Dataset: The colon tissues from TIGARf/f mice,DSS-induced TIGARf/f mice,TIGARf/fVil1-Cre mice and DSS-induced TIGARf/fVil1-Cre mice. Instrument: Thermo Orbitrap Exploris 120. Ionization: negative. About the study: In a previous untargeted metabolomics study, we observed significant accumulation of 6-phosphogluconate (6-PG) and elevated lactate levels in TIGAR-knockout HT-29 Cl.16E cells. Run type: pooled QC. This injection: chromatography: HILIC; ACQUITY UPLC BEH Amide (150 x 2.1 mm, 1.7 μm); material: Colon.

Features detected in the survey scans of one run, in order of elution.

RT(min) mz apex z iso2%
8.76 582.1178 1.7e5 - -
8.77 89.0244 2.6e5 - -
8.79 116.9286 3.3e5 - -
8.80 94.9806 1.7e5 - -
8.81 101.0244 1.6e5 - -
8.81 115.0037 1.7e5 - -
8.83 667.0644 2.2e5 1 55
8.83 333.0286 1.6e5 - -
8.83 304.0609 1.4e5 - -
8.83 613.1424 1.6e5 - -
8.84 305.0687 1.1e6 2 -
8.84 655.1087 2.0e5 1 11
8.85 612.1474 3.5e5 - -
8.85 115.0037 1.6e5 - -
8.85 78.9590 5.8e5 - -
8.85 633.1267 3.9e5 - -
8.86 112.9856 6.4e5 - -
8.90 93.0207 2.1e5 - -
8.90 94.9806 1.7e5 - -
8.92 173.1044 1.9e5 - -
8.94 89.0244 2.4e5 - -
8.94 93.0207 2.0e5 - -
8.94 94.9806 1.6e5 - -
8.95 116.9286 3.3e5 - -
8.95 96.9696 1.5e5 - -
8.98 89.0244 2.4e5 - -
8.99 143.9915 3.8e5 - -
9.01 89.0244 2.2e5 - -
9.02 94.9806 1.9e5 - -
9.02 96.9696 1.5e5 - -
9.06 96.9696 1.5e5 - -
9.07 85.0043 7.2e5 - -
9.08 145.0983 2.6e5 - -
9.09 116.9286 3.5e5 - -
9.09 78.9590 4.1e5 - -
9.10 203.0231 1.5e5 - -
9.11 116.9285 3.4e5 - -
9.12 89.0244 2.4e5 - -
9.14 116.9286 3.5e5 - -
9.16 143.9915 3.9e5 - -
9.16 118.9926 1.7e5 - -
9.16 96.9696 1.5e5 - -
9.18 78.9590 3.8e5 - -
9.19 112.9857 6.4e5 - -
9.20 116.9286 3.5e5 - -
9.21 93.0207 1.8e5 - -
9.22 78.9590 3.4e5 - -
9.23 83.0251 1.5e5 - -
9.24 143.9915 4.0e5 1 -
9.25 93.0206 1.8e5 - -
9.25 201.0255 9.5e5 - -
9.25 89.0244 2.1e5 - -
9.26 94.9806 1.9e5 - -
9.26 78.9590 3.5e5 - -
9.26 96.9696 1.7e5 - -
9.29 112.9856 6.1e5 - -
9.29 116.9286 3.3e5 - -
9.30 94.9806 1.7e5 - -
9.30 89.0244 2.1e5 - -
9.32 143.9915 4.2e5 - -
9.32 84.9907 1.4e5 - -
9.32 89.0244 2.1e5 - -
9.33 112.9857 6.3e5 - -
9.33 96.9696 1.7e5 - -
9.34 118.9926 1.8e5 - -
9.35 116.9286 3.5e5 - -
9.36 118.9926 1.7e5 - -
9.38 89.0244 2.2e5 - -
9.39 118.9926 1.8e5 - -
9.41 143.9915 4.3e5 1 -
9.41 116.9286 3.4e5 - -
9.42 94.9806 1.8e5 - -
9.43 118.9926 1.8e5 - -
9.44 143.9915 4.0e5 - -
9.45 94.9806 1.7e5 - -
9.46 96.9696 1.8e5 - -
9.47 143.9915 4.5e5 - -
9.47 93.0207 2.0e5 - -
9.48 118.9926 1.9e5 - -
9.49 85.0043 4.7e5 1 -
9.49 118.9926 1.8e5 - -
9.50 116.9286 3.6e5 - -
9.50 89.0244 2.2e5 - -
9.52 94.9806 1.8e5 - -
9.53 116.9286 3.6e5 - -
9.53 96.9696 1.7e5 - -
9.53 118.9926 1.7e5 - -
9.54 112.9856 6.2e5 - -
9.54 89.0244 2.2e5 - -
9.54 143.9915 4.5e5 - -
9.58 116.9286 3.3e5 - -
9.61 118.9926 1.9e5 - -
9.62 89.0244 2.2e5 - -
9.62 93.0207 1.8e5 - -
9.65 112.9856 6.1e5 - -
9.65 116.9286 3.6e5 - -
9.65 93.0206 1.8e5 - -
9.66 143.9915 4.5e5 - -
9.67 84.9907 1.4e5 - -
9.68 116.9286 3.4e5 - -
9.68 85.0043 6.3e5 - -
9.68 94.9806 1.8e5 - -
9.69 78.9590 2.6e5 - -
9.69 96.9696 2.0e5 - -
9.69 118.9926 1.9e5 - -
9.72 143.9915 4.8e5 1 -
9.74 112.9857 6.0e5 - -
9.74 116.9286 3.5e5 - -
9.76 116.9286 3.5e5 - -
9.76 94.9806 1.8e5 - -
9.77 112.9856 6.2e5 - -
9.78 93.0207 1.7e5 - -
9.79 118.9926 1.9e5 - -
9.79 94.9806 1.8e5 - -
9.81 116.9286 3.4e5 - -
9.84 112.9856 6.4e5 - -
9.85 96.9696 2.0e5 - -
9.85 94.9806 1.8e5 - -
9.85 143.9915 4.8e5 - -
9.88 94.9806 1.8e5 - -
9.88 116.9286 3.5e5 - -
9.89 78.9590 2.5e5 - -
9.92 85.0043 6.0e5 - -
9.92 89.0244 2.1e5 - -
9.93 116.9286 3.7e5 - -
9.96 143.9915 4.6e5 - -
9.97 85.0043 7.8e5 1 -
9.97 94.9806 2.0e5 - -
9.98 118.9926 2.1e5 - -
9.99 112.9856 6.1e5 - -
10.03 116.9286 3.4e5 - -
10.03 94.9806 1.9e5 - -
10.04 118.9926 1.9e5 - -
10.05 116.9286 3.5e5 - -
10.06 112.9856 6.1e5 - -
10.06 143.9915 4.7e5 - -
10.07 78.9590 2.5e5 - -
10.08 116.9286 3.7e5 - -
10.08 118.9926 1.8e5 - -
10.10 94.9806 1.9e5 - -
10.11 85.0043 8.6e5 1 -
10.12 118.9926 1.8e5 - -
10.13 116.9286 3.5e5 - -
10.13 93.0207 1.8e5 - -
10.13 94.9806 1.9e5 - -
10.15 112.9856 6.4e5 - -
10.15 116.9286 3.4e5 - -
10.18 94.9806 2.0e5 - -
10.19 143.9915 4.8e5 - -
10.20 89.0244 2.0e5 - -
10.21 94.9806 2.0e5 - -
10.22 116.9286 3.6e5 - -
10.23 143.9915 4.6e5 1 -
10.23 89.0244 2.1e5 - -
10.23 118.9926 1.9e5 - -
10.24 112.9856 6.0e5 - -
10.24 120.0316 3.2e5 - -
10.24 93.0207 1.9e5 - -
10.25 94.9806 1.9e5 - -
10.26 112.9856 5.9e5 - -
10.29 94.9806 2.0e5 - -
10.30 78.9590 2.5e5 - -
10.31 116.9286 3.6e5 - -
10.32 94.9806 2.0e5 - -
10.33 89.0244 2.1e5 - -
10.35 112.9856 6.1e5 - -
10.35 78.9590 2.3e5 - -
10.40 143.9915 4.6e5 - -
10.40 94.9806 2.0e5 - -
10.41 89.0244 2.1e5 - -
10.42 118.9926 1.8e5 - -
10.45 93.0207 1.7e5 - -
10.46 118.9926 2.0e5 - -
10.48 89.0244 2.2e5 - -
10.50 94.9806 2.0e5 - -
10.50 305.0231 1.8e5 - -
10.51 85.0043 5.6e5 - -
10.52 78.9590 2.4e5 - -
10.52 118.9926 1.9e5 - -
10.54 143.9915 4.5e5 1 -
10.55 116.9286 3.6e5 - -
10.55 143.9915 4.4e5 - -
10.55 94.9806 2.0e5 - -
10.56 112.9856 6.3e5 - -
10.56 89.0244 2.1e5 - -
10.56 118.9926 1.9e5 - -
10.57 93.0207 1.8e5 - -
10.61 116.9286 3.5e5 - -
10.62 118.9926 2.0e5 - -
10.62 143.9915 4.5e5 - -
10.65 84.9907 1.5e5 - -
10.65 94.9806 2.1e5 - -
10.66 89.0244 2.1e5 - -
10.67 116.9286 3.6e5 - -
10.67 94.9806 2.0e5 - -
10.68 118.9926 2.0e5 - -
10.70 78.9590 2.4e5 - -
10.71 118.9926 1.8e5 - -
10.74 112.9856 6.6e5 - -
10.74 118.9926 1.9e5 - -
